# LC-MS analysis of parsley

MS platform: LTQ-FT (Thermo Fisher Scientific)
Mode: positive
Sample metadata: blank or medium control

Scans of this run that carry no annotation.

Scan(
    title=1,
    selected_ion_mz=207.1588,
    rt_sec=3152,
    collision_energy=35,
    peaks=[(150.979,1.000),(132.984,0.559),(144.978,0.297),(189.142,0.070),(190.988,0.044)]
)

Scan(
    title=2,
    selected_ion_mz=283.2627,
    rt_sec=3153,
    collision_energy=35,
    peaks=[(265.176,1.000),(247.295,0.296),(109.030,0.177),(94.952,0.152),(123.094,0.136),(135.094,0.097),(241.079,0.060),(225.145,0.057),(213.198,0.054),(209.186,0.053)]
)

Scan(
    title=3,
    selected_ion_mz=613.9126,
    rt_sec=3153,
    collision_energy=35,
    peaks=[(453.262,1.000),(567.961,0.823),(525.398,0.654),(381.205,0.521),(537.191,0.501),(595.758,0.458),(603.653,0.457),(597.252,0.363),(511.427,0.318),(343.849,0.315)]
)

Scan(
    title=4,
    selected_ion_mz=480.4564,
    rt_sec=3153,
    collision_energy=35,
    peaks=[(462.403,1.000),(463.423,0.326),(438.822,0.237),(267.292,0.211),(445.309,0.192),(304.066,0.170),(416.404,0.158),(393.919,0.153),(421.026,0.138),(335.034,0.102)]
)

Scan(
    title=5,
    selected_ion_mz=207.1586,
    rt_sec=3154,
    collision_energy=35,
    peaks=[(150.992,1.000),(133.029,0.504),(144.989,0.326),(88.984,0.226),(189.042,0.083),(149.150,0.041)]
)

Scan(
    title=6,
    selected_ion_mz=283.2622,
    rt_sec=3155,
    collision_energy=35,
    peaks=[(265.174,1.000),(247.288,0.428),(109.093,0.214),(94.952,0.176),(135.056,0.170),(149.083,0.106),(267.143,0.096),(121.092,0.095),(177.104,0.083),(123.090,0.071)]
)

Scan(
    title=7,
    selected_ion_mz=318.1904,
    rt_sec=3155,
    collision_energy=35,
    peaks=[(300.232,1.000),(301.137,0.872),(283.038,0.592),(254.953,0.328),(272.958,0.182),(286.994,0.179),(183.104,0.130),(268.297,0.102),(257.208,0.099),(169.148,0.090)]
)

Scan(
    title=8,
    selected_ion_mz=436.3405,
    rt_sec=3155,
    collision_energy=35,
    peaks=[(391.065,1.000),(418.891,0.174),(424.461,0.091),(417.929,0.091),(390.261,0.068),(355.182,0.061),(149.037,0.061),(335.094,0.058),(374.990,0.058),(382.974,0.050)]
)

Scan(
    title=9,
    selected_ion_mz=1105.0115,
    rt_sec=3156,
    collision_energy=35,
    peaks=[(820.060,1.000),(1019.364,0.817)]
)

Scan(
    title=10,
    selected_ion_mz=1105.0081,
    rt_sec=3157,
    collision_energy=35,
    peaks=[(718.317,1.000)]
)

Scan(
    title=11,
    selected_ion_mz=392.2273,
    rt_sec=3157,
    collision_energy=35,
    peaks=[(148.978,1.000),(149.997,0.478),(279.882,0.398),(373.991,0.152),(166.948,0.150),(278.842,0.117),(168.110,0.103),(356.772,0.065),(260.264,0.065),(155.082,0.064)]
)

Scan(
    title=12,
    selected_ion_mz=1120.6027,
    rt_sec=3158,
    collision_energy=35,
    peaks=[(889.789,1.000),(1048.357,0.619),(990.977,0.552),(930.358,0.354)]
)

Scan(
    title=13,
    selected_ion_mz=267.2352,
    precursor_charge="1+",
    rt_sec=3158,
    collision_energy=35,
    peaks=[(249.056,1.000),(209.011,0.469),(231.133,0.285),(169.062,0.241),(250.972,0.205),(234.768,0.156),(250.074,0.147),(179.137,0.145),(122.982,0.134),(109.040,0.114)]
)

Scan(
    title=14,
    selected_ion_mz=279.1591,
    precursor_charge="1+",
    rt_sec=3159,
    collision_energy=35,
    peaks=[(204.917,1.000),(149.007,0.308),(261.173,0.269),(221.177,0.144),(191.026,0.106),(235.023,0.101),(204.222,0.074),(233.065,0.073),(192.918,0.066),(237.149,0.061)]
)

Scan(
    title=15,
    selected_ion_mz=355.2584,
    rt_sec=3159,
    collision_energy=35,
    peaks=[(337.219,1.000),(319.260,0.135),(313.787,0.098),(338.249,0.092),(171.056,0.068),(185.166,0.066),(154.151,0.058),(167.942,0.050)]
)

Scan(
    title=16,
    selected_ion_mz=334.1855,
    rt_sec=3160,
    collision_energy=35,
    peaks=[(317.015,1.000),(298.875,0.785),(316.163,0.674),(271.106,0.337),(302.945,0.195),(170.999,0.156),(257.158,0.144),(243.048,0.138),(123.091,0.119),(245.821,0.118)]
)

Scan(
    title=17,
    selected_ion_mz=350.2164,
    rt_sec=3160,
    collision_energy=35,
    peaks=[(332.278,1.000),(333.130,0.521),(315.084,0.261),(115.065,0.218),(269.177,0.140),(306.004,0.125),(169.171,0.124),(341.860,0.113),(125.068,0.099),(306.993,0.090)]
)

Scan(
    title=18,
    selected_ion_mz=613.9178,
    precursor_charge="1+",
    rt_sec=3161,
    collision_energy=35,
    peaks=[(437.077,1.000),(594.065,0.762),(596.521,0.712),(417.114,0.583),(595.450,0.435),(268.785,0.318),(553.658,0.296),(555.950,0.296),(570.039,0.267),(501.518,0.262)]
)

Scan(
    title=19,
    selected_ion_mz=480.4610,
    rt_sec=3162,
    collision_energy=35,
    peaks=[(462.341,1.000),(463.271,0.231),(444.263,0.183),(445.200,0.178),(416.247,0.145),(420.420,0.144),(459.531,0.130),(447.120,0.116),(383.282,0.114),(384.858,0.111)]
)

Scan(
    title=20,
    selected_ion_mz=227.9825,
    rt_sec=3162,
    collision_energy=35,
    peaks=[(186.878,1.000),(211.071,0.340),(210.105,0.150),(169.073,0.115),(209.074,0.105),(170.111,0.101),(193.157,0.100)]
)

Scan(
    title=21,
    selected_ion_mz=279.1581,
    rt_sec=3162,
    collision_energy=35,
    peaks=[(204.770,1.000),(261.280,0.338),(149.031,0.320),(191.122,0.176),(221.224,0.153),(94.965,0.111),(233.160,0.091),(234.983,0.081),(263.003,0.079),(207.130,0.078)]
)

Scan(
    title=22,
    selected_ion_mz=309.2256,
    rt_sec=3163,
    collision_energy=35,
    peaks=[(291.072,1.000),(174.934,0.925),(116.869,0.721),(251.175,0.542),(233.061,0.332),(267.897,0.226),(193.065,0.210),(115.073,0.126),(221.224,0.085),(247.301,0.076)]
)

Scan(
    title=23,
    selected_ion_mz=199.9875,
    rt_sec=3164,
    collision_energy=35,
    peaks=[(158.940,1.000)]
)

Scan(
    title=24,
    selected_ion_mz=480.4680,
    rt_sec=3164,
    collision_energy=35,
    peaks=[(462.116,1.000),(466.303,0.406),(463.033,0.378),(471.168,0.305),(433.960,0.269),(444.803,0.168),(309.187,0.163),(188.952,0.156),(426.983,0.145),(381.907,0.141)]
)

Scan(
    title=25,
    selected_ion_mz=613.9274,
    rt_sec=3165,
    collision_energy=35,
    peaks=[(595.600,1.000),(577.146,0.651),(596.629,0.511),(540.546,0.330),(597.366,0.299),(550.120,0.235),(356.727,0.198),(369.416,0.189),(339.310,0.177),(499.108,0.172)]
)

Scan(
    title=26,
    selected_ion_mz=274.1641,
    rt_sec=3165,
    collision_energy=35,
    peaks=[(257.074,1.000),(239.017,0.263)]
)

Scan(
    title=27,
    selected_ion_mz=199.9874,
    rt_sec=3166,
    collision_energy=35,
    peaks=[(158.851,1.000)]
)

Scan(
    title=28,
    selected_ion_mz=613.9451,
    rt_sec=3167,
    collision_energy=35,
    peaks=[(595.763,1.000),(460.037,0.554),(356.977,0.268),(479.079,0.224),(570.731,0.221),(556.200,0.179),(353.266,0.129),(596.438,0.123),(500.421,0.115),(499.020,0.107)]
)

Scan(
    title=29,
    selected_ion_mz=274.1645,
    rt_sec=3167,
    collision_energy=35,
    peaks=[(257.146,1.000),(239.025,0.179)]
)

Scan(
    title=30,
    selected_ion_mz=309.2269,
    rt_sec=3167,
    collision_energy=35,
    peaks=[(291.208,1.000),(116.886,0.621),(175.032,0.493),(251.206,0.454),(233.072,0.364),(192.952,0.208),(114.996,0.131),(273.075,0.124),(250.165,0.100),(221.142,0.078)]
)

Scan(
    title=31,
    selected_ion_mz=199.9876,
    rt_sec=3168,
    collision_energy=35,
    peaks=[(158.958,1.000)]
)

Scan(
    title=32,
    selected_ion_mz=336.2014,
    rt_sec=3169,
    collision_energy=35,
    peaks=[(318.773,1.000),(317.919,0.727),(123.036,0.447),(114.953,0.408),(290.717,0.269),(251.048,0.223),(294.956,0.202),(319.398,0.149),(213.106,0.142),(99.092,0.138)]
)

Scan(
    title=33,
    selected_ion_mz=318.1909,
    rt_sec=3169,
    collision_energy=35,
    peaks=[(300.115,1.000),(300.954,0.962),(283.157,0.510),(254.896,0.262),(269.229,0.222),(277.005,0.181),(271.905,0.162),(274.169,0.118),(265.123,0.115),(272.997,0.101)]
)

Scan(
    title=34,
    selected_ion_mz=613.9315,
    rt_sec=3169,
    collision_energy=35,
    peaks=[(506.395,1.000),(553.401,0.725),(195.037,0.707),(596.239,0.598),(371.399,0.534),(580.554,0.513),(557.430,0.489),(439.068,0.439),(565.329,0.438),(472.494,0.352)]
)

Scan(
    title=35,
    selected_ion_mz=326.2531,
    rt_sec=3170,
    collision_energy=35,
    peaks=[(309.220,1.000),(270.209,0.548),(269.326,0.352),(308.165,0.342),(285.035,0.163),(233.096,0.116),(215.124,0.109),(281.042,0.061),(280.146,0.052),(153.199,0.051)]
)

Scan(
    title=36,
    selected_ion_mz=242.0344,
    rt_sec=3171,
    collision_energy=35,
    peaks=[(200.910,1.000),(225.146,0.464),(223.195,0.279),(189.155,0.163),(182.145,0.097),(199.823,0.078),(123.074,0.069),(207.151,0.066),(213.201,0.059),(164.982,0.059)]
)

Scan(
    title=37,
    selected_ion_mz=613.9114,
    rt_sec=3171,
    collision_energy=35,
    peaks=[(596.516,1.000),(595.864,0.926),(365.270,0.917),(595.143,0.786),(356.981,0.740),(347.407,0.329),(481.354,0.281),(577.772,0.242),(368.993,0.228),(323.094,0.215)]
)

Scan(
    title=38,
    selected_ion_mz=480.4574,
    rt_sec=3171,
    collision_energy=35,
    peaks=[(462.454,1.000),(463.906,0.566),(210.881,0.398),(445.117,0.266),(323.350,0.239),(423.413,0.209),(395.176,0.203),(403.398,0.184),(336.398,0.178),(409.144,0.162)]
)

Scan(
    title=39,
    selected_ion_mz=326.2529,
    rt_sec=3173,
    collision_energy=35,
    peaks=[(309.133,1.000),(270.175,0.488),(269.295,0.481),(284.940,0.178),(215.033,0.154),(232.982,0.143),(268.252,0.140),(290.915,0.071),(267.120,0.068),(251.267,0.059)]
)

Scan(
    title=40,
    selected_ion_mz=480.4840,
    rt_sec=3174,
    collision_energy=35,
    peaks=[(463.281,1.000),(369.328,0.982),(462.297,0.908),(334.114,0.578),(437.238,0.538),(341.041,0.440),(438.999,0.427),(137.028,0.330),(427.023,0.307),(423.374,0.296)]
)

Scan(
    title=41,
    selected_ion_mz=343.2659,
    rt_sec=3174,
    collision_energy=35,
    peaks=[(325.190,1.000),(255.177,0.045),(307.172,0.044)]
)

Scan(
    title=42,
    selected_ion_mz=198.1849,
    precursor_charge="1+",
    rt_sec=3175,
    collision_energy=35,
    peaks=[(180.028,1.000),(82.930,0.572),(97.030,0.473),(121.039,0.334),(95.000,0.302),(68.971,0.301),(107.064,0.285),(81.017,0.250),(92.997,0.232),(111.067,0.182)]
)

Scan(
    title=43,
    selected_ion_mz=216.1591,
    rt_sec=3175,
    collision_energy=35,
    peaks=[(198.112,1.000)]
)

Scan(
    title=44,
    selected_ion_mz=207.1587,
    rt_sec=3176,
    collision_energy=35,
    peaks=[(151.079,1.000),(132.991,0.515),(145.011,0.291),(88.907,0.237),(189.086,0.057)]
)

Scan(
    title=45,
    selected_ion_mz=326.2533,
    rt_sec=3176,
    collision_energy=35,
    peaks=[(309.189,1.000),(270.299,0.599),(308.166,0.508),(269.228,0.359),(214.970,0.199),(232.974,0.126),(267.977,0.120),(281.140,0.088),(290.156,0.082),(285.015,0.071)]
)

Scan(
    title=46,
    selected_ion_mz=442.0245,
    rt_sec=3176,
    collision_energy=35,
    peaks=[(423.867,1.000),(309.187,0.566),(382.962,0.500),(267.184,0.369),(384.213,0.296),(363.108,0.262),(397.857,0.255),(367.211,0.210),(406.236,0.180),(419.347,0.160)]
)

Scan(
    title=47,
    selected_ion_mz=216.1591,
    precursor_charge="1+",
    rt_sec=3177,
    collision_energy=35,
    peaks=[(198.112,1.000)]
)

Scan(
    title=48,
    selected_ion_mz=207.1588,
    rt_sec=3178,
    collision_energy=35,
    peaks=[(151.043,1.000),(132.985,0.572),(144.998,0.354),(88.986,0.238),(189.035,0.059)]
)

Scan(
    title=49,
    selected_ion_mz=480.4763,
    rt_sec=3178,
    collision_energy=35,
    peaks=[(463.165,1.000),(434.286,0.629),(420.466,0.385),(462.189,0.364),(445.401,0.336),(308.141,0.312),(383.249,0.288),(472.414,0.237),(332.354,0.224),(199.092,0.163)]
)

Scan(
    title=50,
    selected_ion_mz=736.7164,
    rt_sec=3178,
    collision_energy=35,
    peaks=[(690.316,1.000),(555.167,0.629),(718.799,0.609),(709.164,0.430),(717.904,0.425)]
)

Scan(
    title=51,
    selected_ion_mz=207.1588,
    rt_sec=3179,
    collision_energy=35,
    peaks=[(151.033,1.000),(132.990,0.516),(145.067,0.338),(88.991,0.283),(189.124,0.057)]
)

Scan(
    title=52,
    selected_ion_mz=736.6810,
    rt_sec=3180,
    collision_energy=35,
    peaks=[(718.542,1.000),(642.696,0.750),(682.696,0.524),(647.575,0.462),(726.932,0.429),(369.836,0.347),(719.544,0.304),(366.068,0.284),(572.644,0.261)]
)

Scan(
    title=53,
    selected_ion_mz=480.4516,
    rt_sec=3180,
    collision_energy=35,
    peaks=[(462.370,1.000),(440.386,0.376),(406.708,0.361),(361.398,0.258),(444.673,0.227),(422.417,0.192),(416.878,0.183),(399.454,0.165),(338.099,0.161),(463.188,0.156)]
)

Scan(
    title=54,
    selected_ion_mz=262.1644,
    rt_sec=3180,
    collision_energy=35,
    peaks=[(226.959,1.000),(244.943,0.977),(244.281,0.668),(221.013,0.436),(206.125,0.348),(217.103,0.346),(247.251,0.331),(215.989,0.318),(226.278,0.304),(231.856,0.230)]
)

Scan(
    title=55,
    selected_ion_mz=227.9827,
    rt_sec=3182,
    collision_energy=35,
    peaks=[(186.930,1.000),(211.122,0.105),(210.141,0.072),(169.131,0.058),(193.168,0.054),(209.163,0.045)]
)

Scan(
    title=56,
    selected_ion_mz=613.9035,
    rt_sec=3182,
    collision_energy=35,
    peaks=[(567.662,1.000),(448.464,0.716),(553.725,0.625),(525.613,0.618),(391.313,0.428),(524.725,0.382),(516.461,0.360),(569.409,0.295),(597.306,0.275),(432.212,0.275)]
)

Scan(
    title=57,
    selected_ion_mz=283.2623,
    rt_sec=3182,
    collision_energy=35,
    peaks=[(265.158,1.000),(247.215,0.491),(109.014,0.202),(94.936,0.159),(135.135,0.142),(267.005,0.139),(149.057,0.118),(177.059,0.097),(151.079,0.096),(123.065,0.095)]
)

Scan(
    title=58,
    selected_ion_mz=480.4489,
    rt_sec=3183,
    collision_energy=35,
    peaks=[(463.119,1.000),(462.137,0.836),(445.339,0.356),(344.066,0.353),(422.293,0.306),(336.388,0.287),(448.667,0.269),(349.332,0.262),(337.741,0.251),(464.396,0.250)]
)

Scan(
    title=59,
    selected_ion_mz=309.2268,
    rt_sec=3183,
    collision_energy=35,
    peaks=[(291.080,1.000),(116.934,0.605),(174.994,0.548),(233.044,0.351),(251.104,0.346),(193.111,0.185),(267.922,0.150),(265.212,0.086),(221.165,0.074),(273.314,0.060)]
)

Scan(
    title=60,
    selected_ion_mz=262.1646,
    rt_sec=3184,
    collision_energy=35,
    peaks=[(245.081,1.000),(217.046,0.955),(218.974,0.659),(215.966,0.588),(206.081,0.434),(185.055,0.380),(238.987,0.372),(234.051,0.218),(202.076,0.196),(114.994,0.169)]
)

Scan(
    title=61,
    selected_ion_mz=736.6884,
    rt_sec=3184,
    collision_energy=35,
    peaks=[(638.557,1.000),(727.305,0.665),(480.126,0.646),(643.745,0.470),(522.244,0.465),(718.506,0.461),(520.261,0.350),(334.203,0.316),(719.357,0.181),(524.139,0.164)]
)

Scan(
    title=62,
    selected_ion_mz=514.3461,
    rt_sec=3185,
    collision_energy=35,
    peaks=[(341.276,1.000),(327.293,0.996),(323.316,0.087),(182.163,0.057),(368.833,0.049),(281.049,0.048)]
)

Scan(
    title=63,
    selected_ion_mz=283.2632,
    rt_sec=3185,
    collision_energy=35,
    peaks=[(265.246,1.000),(247.266,0.415),(135.066,0.284),(109.096,0.186),(95.037,0.176),(149.129,0.164),(122.905,0.144),(121.052,0.089),(209.036,0.088),(224.988,0.084)]
)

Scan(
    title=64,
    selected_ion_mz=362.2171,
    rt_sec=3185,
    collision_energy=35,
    peaks=[(344.124,1.000),(345.091,0.640),(326.848,0.323),(313.245,0.166),(299.121,0.165),(319.817,0.149),(276.201,0.115),(330.112,0.110),(161.845,0.098),(342.131,0.096)]
)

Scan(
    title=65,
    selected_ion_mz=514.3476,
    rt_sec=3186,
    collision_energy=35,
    peaks=[(327.237,1.000),(341.283,0.866),(495.595,0.085),(505.775,0.079),(478.944,0.061),(469.137,0.059),(496.310,0.052),(471.164,0.046),(439.700,0.043),(454.084,0.040)]
)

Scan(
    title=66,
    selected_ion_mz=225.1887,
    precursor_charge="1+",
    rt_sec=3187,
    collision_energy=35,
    peaks=[(208.156,1.000),(207.171,0.968),(183.904,0.592),(209.005,0.403),(182.928,0.213),(146.959,0.140),(189.131,0.139),(164.998,0.110),(104.888,0.096),(179.060,0.090)]
)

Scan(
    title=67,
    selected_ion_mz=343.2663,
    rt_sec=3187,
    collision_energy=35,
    peaks=[(325.195,1.000)]
)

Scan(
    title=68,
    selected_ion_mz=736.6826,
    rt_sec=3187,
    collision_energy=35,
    peaks=[(536.323,1.000),(590.518,0.837),(660.801,0.815),(676.321,0.786),(718.182,0.760),(494.760,0.453),(633.243,0.430),(690.360,0.400),(682.339,0.321),(535.468,0.300)]
)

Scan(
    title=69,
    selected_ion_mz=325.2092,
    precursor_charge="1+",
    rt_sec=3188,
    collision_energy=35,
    peaks=[(269.167,1.000),(268.204,0.508),(307.205,0.129),(171.165,0.072)]
)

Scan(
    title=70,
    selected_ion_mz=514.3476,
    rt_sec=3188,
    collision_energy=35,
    peaks=[(341.250,1.000),(327.148,0.803),(497.249,0.059)]
)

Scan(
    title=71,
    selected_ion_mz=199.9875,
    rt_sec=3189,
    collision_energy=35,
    peaks=[(158.855,1.000),(182.084,0.092),(181.006,0.083)]
)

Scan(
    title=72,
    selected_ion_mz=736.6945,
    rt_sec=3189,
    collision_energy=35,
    peaks=[(718.580,1.000),(678.885,0.327),(551.406,0.297),(637.405,0.221),(690.750,0.168),(643.892,0.142),(508.342,0.115)]
)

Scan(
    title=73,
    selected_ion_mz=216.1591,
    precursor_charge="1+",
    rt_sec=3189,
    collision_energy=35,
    peaks=[(199.037,1.000)]
)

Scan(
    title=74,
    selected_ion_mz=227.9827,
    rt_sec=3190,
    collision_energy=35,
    peaks=[(186.887,1.000),(210.040,0.097),(211.110,0.093),(169.048,0.047),(209.029,0.045),(170.101,0.040)]
)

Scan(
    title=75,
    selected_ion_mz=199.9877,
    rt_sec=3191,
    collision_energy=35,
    peaks=[(158.928,1.000),(181.099,0.053)]
)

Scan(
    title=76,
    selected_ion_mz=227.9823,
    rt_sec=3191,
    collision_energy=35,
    peaks=[(186.926,1.000),(210.029,0.058),(209.119,0.049)]
)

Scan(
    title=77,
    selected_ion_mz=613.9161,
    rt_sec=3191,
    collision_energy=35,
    peaks=[(597.516,1.000),(409.288,0.488),(301.342,0.438),(555.276,0.344),(568.441,0.329),(577.457,0.248),(365.074,0.227),(515.095,0.200),(572.674,0.186),(233.258,0.170)]
)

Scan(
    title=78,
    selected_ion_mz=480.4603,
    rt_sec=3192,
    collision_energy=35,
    peaks=[(463.195,1.000),(349.265,0.692),(417.258,0.648),(293.297,0.566),(168.996,0.521),(301.804,0.511),(462.165,0.498),(151.147,0.485),(267.135,0.469),(373.136,0.391)]
)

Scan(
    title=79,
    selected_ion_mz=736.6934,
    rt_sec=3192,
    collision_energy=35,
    peaks=[(693.290,1.000),(718.472,0.996),(708.150,0.856),(700.118,0.685),(706.611,0.271),(499.473,0.270),(525.220,0.259),(541.402,0.247)]
)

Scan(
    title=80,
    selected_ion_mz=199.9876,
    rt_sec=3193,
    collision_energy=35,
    peaks=[(158.941,1.000)]
)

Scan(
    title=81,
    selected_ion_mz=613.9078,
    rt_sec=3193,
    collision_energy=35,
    peaks=[(596.450,1.000),(220.233,0.347),(595.325,0.279),(539.359,0.231),(554.551,0.220),(496.141,0.188),(443.002,0.130),(416.119,0.117),(223.255,0.106),(611.869,0.103)]
)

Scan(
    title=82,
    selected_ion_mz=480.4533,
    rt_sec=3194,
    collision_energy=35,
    peaks=[(462.409,1.000),(463.400,0.444),(421.191,0.326),(444.840,0.325),(461.431,0.323),(452.098,0.277),(438.991,0.257),(359.087,0.228),(307.119,0.225),(248.143,0.202)]
)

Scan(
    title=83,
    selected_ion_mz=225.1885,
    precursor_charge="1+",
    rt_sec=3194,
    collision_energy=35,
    peaks=[(208.037,1.000),(207.057,0.640),(183.975,0.473),(209.005,0.417),(183.058,0.171),(179.071,0.097),(196.979,0.093),(165.063,0.088),(146.993,0.075),(136.993,0.067)]
)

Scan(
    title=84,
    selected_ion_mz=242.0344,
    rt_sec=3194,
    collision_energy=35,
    peaks=[(200.956,1.000),(225.029,0.679),(224.102,0.635),(223.219,0.248),(206.168,0.172),(205.168,0.161),(123.009,0.156),(183.074,0.146),(121.097,0.129),(213.998,0.098)]
)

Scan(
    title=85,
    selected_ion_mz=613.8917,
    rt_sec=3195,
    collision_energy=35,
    peaks=[(604.473,1.000),(600.147,0.925),(301.056,0.681),(595.429,0.561),(398.190,0.483),(556.484,0.462),(439.262,0.416),(384.922,0.338),(281.877,0.321),(407.285,0.312)]
)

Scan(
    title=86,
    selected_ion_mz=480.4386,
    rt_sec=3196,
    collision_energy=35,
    peaks=[(462.465,1.000),(444.770,0.417),(463.205,0.414),(396.097,0.354),(461.861,0.340),(435.366,0.323),(330.954,0.268),(336.353,0.262),(434.441,0.252),(445.383,0.235)]
)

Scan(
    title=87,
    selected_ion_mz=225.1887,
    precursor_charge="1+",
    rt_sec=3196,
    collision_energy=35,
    peaks=[(208.195,1.000),(207.157,0.621),(183.976,0.540),(209.096,0.421),(183.044,0.229),(147.041,0.161),(189.028,0.154),(165.116,0.150),(178.940,0.104),(105.006,0.095)]
)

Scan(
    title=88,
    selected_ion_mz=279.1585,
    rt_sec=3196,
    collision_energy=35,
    peaks=[(204.867,1.000),(261.138,0.353),(148.923,0.299),(221.099,0.178),(234.824,0.132),(191.031,0.110),(166.953,0.101),(111.140,0.056),(237.207,0.054),(135.002,0.052)]
)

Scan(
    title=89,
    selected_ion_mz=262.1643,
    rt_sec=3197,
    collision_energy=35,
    peaks=[(245.037,1.000),(227.100,0.846),(216.977,0.673),(220.996,0.555),(206.131,0.361),(247.231,0.265),(185.024,0.245),(220.104,0.210),(98.955,0.176),(216.211,0.137)]
)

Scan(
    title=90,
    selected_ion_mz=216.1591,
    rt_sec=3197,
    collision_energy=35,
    peaks=[(198.104,1.000)]
)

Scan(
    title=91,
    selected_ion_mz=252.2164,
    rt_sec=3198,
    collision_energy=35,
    peaks=[(207.073,1.000),(234.113,0.208),(210.926,0.103),(235.069,0.074),(133.119,0.048)]
)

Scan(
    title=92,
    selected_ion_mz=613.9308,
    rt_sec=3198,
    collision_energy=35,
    peaks=[(596.766,1.000),(323.204,0.864),(579.604,0.735),(482.366,0.542),(426.727,0.512),(600.085,0.498),(586.096,0.429),(441.056,0.254),(265.921,0.237),(594.468,0.237)]
)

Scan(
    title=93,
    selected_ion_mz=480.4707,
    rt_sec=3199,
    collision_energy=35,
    peaks=[(462.686,1.000),(461.881,0.634),(469.193,0.475),(408.721,0.454),(465.369,0.415),(331.234,0.409),(463.492,0.397),(279.127,0.263),(301.199,0.260),(406.259,0.256)]
)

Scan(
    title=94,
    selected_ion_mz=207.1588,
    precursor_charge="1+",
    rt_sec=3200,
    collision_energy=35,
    peaks=[(150.998,1.000),(133.056,0.492),(144.947,0.299),(88.931,0.214)]
)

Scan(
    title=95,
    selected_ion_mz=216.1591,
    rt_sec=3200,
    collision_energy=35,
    peaks=[(198.100,1.000)]
)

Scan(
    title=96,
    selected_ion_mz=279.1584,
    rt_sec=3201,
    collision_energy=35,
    peaks=[(204.868,1.000),(149.010,0.502),(261.260,0.257),(221.080,0.217),(235.094,0.169),(233.105,0.162),(191.129,0.153),(204.246,0.149),(243.156,0.143),(237.007,0.104)]
)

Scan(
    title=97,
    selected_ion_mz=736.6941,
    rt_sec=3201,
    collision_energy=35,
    peaks=[(693.303,1.000),(718.201,0.726),(414.471,0.447),(574.284,0.232),(513.026,0.167),(690.897,0.152)]
)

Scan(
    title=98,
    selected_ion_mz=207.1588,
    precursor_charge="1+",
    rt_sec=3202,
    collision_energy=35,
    peaks=[(151.104,1.000),(132.957,0.510),(144.992,0.306),(88.956,0.232)]
)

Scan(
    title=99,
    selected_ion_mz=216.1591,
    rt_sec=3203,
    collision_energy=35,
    peaks=[(198.083,1.000)]
)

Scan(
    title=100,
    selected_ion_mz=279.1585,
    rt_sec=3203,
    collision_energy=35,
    peaks=[(204.887,1.000),(261.126,0.399),(148.950,0.248),(233.064,0.148),(234.927,0.138),(221.106,0.130),(243.069,0.094),(192.980,0.087),(201.198,0.068),(195.080,0.059)]
)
